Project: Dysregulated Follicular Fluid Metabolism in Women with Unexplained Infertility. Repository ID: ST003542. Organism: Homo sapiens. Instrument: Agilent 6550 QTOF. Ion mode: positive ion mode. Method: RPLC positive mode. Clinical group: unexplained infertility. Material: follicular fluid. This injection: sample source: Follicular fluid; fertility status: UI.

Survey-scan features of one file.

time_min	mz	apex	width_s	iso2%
9.73	568.3705	7.0e3	13	-
9.73	805.0200	5.2e3	13	-
9.73	293.2810	4.2e3	26	-
9.73	334.3064	3.9e3	20	-
9.73	628.4904	3.8e3	13	-
9.73	563.3854	3.8e3	17	-
9.73	817.5817	3.7e3	20	-
9.79	919.5351	1.8e4	35	-
9.79	411.3579	1.1e4	32	-
9.79	514.4043	8.0e3	54	-
9.79	535.3509	7.9e3	32	-
9.79	644.3905	7.6e3	29	-
9.79	878.6332	6.8e3	19	-
9.79	942.6274	6.1e3	27	-
9.79	627.3648	4.9e3	26	-
9.79	572.3206	4.0e3	17	-
9.79	772.4621	3.4e3	13	-
9.84	671.3898	1.4e4	25	-
9.84	964.5834	1.3e4	39	-
9.84	688.4160	1.2e4	22	-
9.84	454.3843	9.2e3	25	-
9.84	365.3064	8.1e3	33	-
9.84	941.5159	7.6e3	35	-
9.84	815.4780	6.4e3	22	-
9.84	357.2771	6.1e3	32	-
9.84	859.5034	5.8e3	19	-
9.84	431.3117	5.5e3	48	-
9.84	468.7845	5.5e3	22	-
9.84	700.3685	4.7e3	16	-
9.84	280.2614	4.6e3	45	-
9.84	474.3737	4.5e3	19	-
9.84	459.2756	3.9e3	23	-
9.84	567.3282	3.8e3	13	-
9.89	336.3235	1.6e4	28	-
9.89	397.3419	1.4e4	50	-
9.89	558.4322	1.1e4	29	-
9.89	963.5605	1.0e4	29	-
9.89	490.7978	8.1e3	26	-
9.89	486.4459	8.0e3	25	-
9.89	325.3101	7.8e3	26	-
9.89	309.2763	7.0e3	52	-
9.89	477.3019	6.6e3	28	-
9.89	491.3083	6.1e3	15	-
9.89	922.6585	5.6e3	16	-
9.89	415.1407	5.4e3	19	-
9.89	518.4336	5.1e3	25	-
9.89	319.2980	5.0e3	19	-
9.89	504.8088	4.8e3	23	-
9.89	576.3957	4.7e3	15	-
9.89	499.3111	4.7e3	15	-
9.95	163.0377	1.8e4	21	-
9.95	415.0394	1.8e4	52	64
9.95	803.5364	1.7e4	16	-
9.95	324.3235	1.2e4	28	-
9.95	355.9785	1.0e4	31	-
9.95	714.3847	8.8e3	19	-
9.95	416.3674	8.4e3	25	-
9.95	536.4053	7.9e3	28	-
9.95	261.1463	7.8e3	16	-
9.95	153.0543	7.6e3	12	-
9.95	985.5415	7.0e3	22	-
9.95	737.3975	6.3e3	19	-
9.95	371.3144	5.8e3	12	-
9.95	491.3688	5.5e3	46	-
9.95	535.3905	5.3e3	49	-
9.95	439.3444	5.1e3	38	-
9.95	429.2390	4.9e3	12	-
9.95	405.3332	4.7e3	38	-
9.95	570.4419	4.3e3	19	-
9.95	662.2662	4.1e3	19	-
9.95	903.5305	3.8e3	19	-
10.00	266.2821	9.1e3	19	-
10.00	506.0003	8.4e3	28	-
10.00	500.4254	5.6e3	15	-
10.00	498.4098	4.7e3	25	-
10.00	549.0750	4.0e3	19	-
10.00	103.0537	3.8e3	41	-
10.04	621.3055	1.7e4	19	-
10.04	666.3636	1.3e4	19	-
10.04	560.4441	1.2e4	28	-
10.04	710.3895	1.2e4	19	-
10.04	512.8108	9.6e3	28	-
10.04	763.3922	9.3e3	19	-
10.04	309.3127	9.1e3	19	-
10.04	781.4229	9.1e3	19	-
10.04	335.2920	8.8e3	34	-
10.04	474.4466	7.3e3	15	-
10.04	526.3128	5.5e3	12	-
10.04	429.3288	4.6e3	31	-
10.04	408.3655	4.4e3	16	-
10.11	303.3023	1.8e4	19	-
10.11	451.3709	1.3e4	28	-
10.11	528.4211	1.1e4	35	-
10.11	825.4488	1.1e4	19	-
10.11	534.8242	1.1e4	31	-
10.11	535.3359	8.3e3	25	-
10.11	363.1694	8.3e3	22	-
10.11	254.2468	6.7e3	12	-
10.11	268.2614	6.5e3	15	-
10.11	240.2304	5.7e3	15	-
10.11	446.3723	5.6e3	22	-
10.11	406.3294	5.5e3	12	-
10.11	517.3720	4.4e3	12	-
10.15	381.3127	1.5e4	22	-
10.15	586.4975	1.4e4	34	-
10.15	869.4743	1.3e4	16	-
10.15	502.4068	1.3e4	45	-
10.15	419.2332	1.1e4	31	-
10.15	482.4146	1.1e4	22	-
10.15	556.8376	1.0e4	25	-
10.15	518.3731	9.8e3	19	-
10.15	557.3489	9.8e3	28	-
10.15	812.6238	9.7e3	16	-
10.15	563.4232	9.4e3	40	-
10.15	352.3546	8.6e3	22	-
10.15	456.3996	7.8e3	16	-
10.15	479.3718	7.6e3	22	-
10.15	512.4221	7.2e3	32	-
10.15	578.4193	7.0e3	16	-
10.15	102.1270	6.7e3	92	-
10.15	459.3402	6.3e3	28	-
10.15	473.3560	6.2e3	19	-
10.20	158.1527	1.4e4	94	-
10.20	586.4620	1.3e4	22	-
10.20	450.3553	1.2e4	44	-
10.20	913.5007	1.2e4	16	-
10.20	572.4464	1.2e4	35	-
10.20	957.5262	1.1e4	15	-
10.20	565.3518	1.1e4	28	-
10.20	308.2927	1.1e4	15	-
10.20	431.3460	1.1e4	35	-
10.20	587.3645	1.0e4	26	-
10.20	387.3238	1.0e4	19	-
10.20	601.3759	1.0e4	23	-
10.20	521.4163	9.8e3	28	-
10.20	579.3609	9.6e3	28	-
10.20	578.8506	9.2e3	23	-
10.20	353.3404	8.9e3	19	-
10.20	470.2562	8.7e3	22	-
10.20	744.5758	8.6e3	16	-
10.20	788.6022	8.4e3	12	-
10.20	494.4153	8.1e3	28	-
10.20	500.4202	7.0e3	12	-
10.20	160.0781	6.6e3	28	-
10.20	454.4204	6.4e3	15	-
10.20	324.2149	5.8e3	61	-
10.26	542.4372	1.6e4	12	-
10.26	456.4370	1.5e4	19	-
10.26	460.2677	1.3e4	89	-
10.26	540.4540	1.3e4	25	-
10.26	496.4311	1.2e4	12	-
10.26	127.1471	1.2e4	16	-
10.26	463.3747	1.1e4	57	-
10.26	461.3574	1.1e4	29	-
10.26	478.4205	1.1e4	19	-
10.26	415.3537	1.1e4	47	-
10.26	562.4216	1.0e4	29	-
10.26	432.2355	1.0e4	66	-
10.26	458.4524	9.8e3	15	-
10.26	275.1649	9.6e3	13	-
10.26	584.4752	9.5e3	22	-
10.26	609.3770	8.9e3	28	-
10.26	508.4345	8.8e3	25	-
10.26	466.4196	8.6e3	19	-
10.26	393.3675	8.2e3	28	-
10.26	477.3878	8.2e3	46	-
10.26	554.4358	8.2e3	13	-
10.26	623.3867	7.9e3	22	-
10.26	514.4422	7.9e3	28	-
10.26	292.1997	7.9e3	53	-
10.26	520.4304	7.4e3	22	-
10.26	368.2315	7.3e3	13	-
10.26	535.4526	7.2e3	13	-
10.26	600.8633	7.0e3	22	-
10.26	572.4805	6.9e3	13	-
10.26	561.0885	6.8e3	70	-
10.26	526.4397	6.5e3	32	-
10.26	130.1580	6.4e3	48	-
10.26	582.4669	5.7e3	13	-
10.26	561.4031	5.6e3	19	-
10.26	443.3449	5.6e3	34	-
10.26	467.3723	5.2e3	51	-
10.31	564.4490	1.8e4	19	-
10.31	979.5712	1.7e4	16	-
10.31	574.4626	1.6e4	28	-
10.31	584.2582	1.6e4	22	-
10.31	684.5569	1.5e4	28	-
10.31	470.4161	1.4e4	19	-
10.31	423.3771	1.3e4	47	-
10.31	503.4064	1.3e4	37	-
10.31	656.5379	1.1e4	12	-
10.31	445.3630	1.1e4	43	-
10.31	545.4135	1.1e4	19	-
10.31	470.4499	1.1e4	25	-
10.31	523.4331	1.0e4	19	-
10.31	478.3861	9.9e3	32	-
10.31	457.3599	9.4e3	19	-
10.31	588.4420	8.9e3	43	-
10.31	668.5407	8.7e3	21	-
10.31	498.4466	8.7e3	28	-
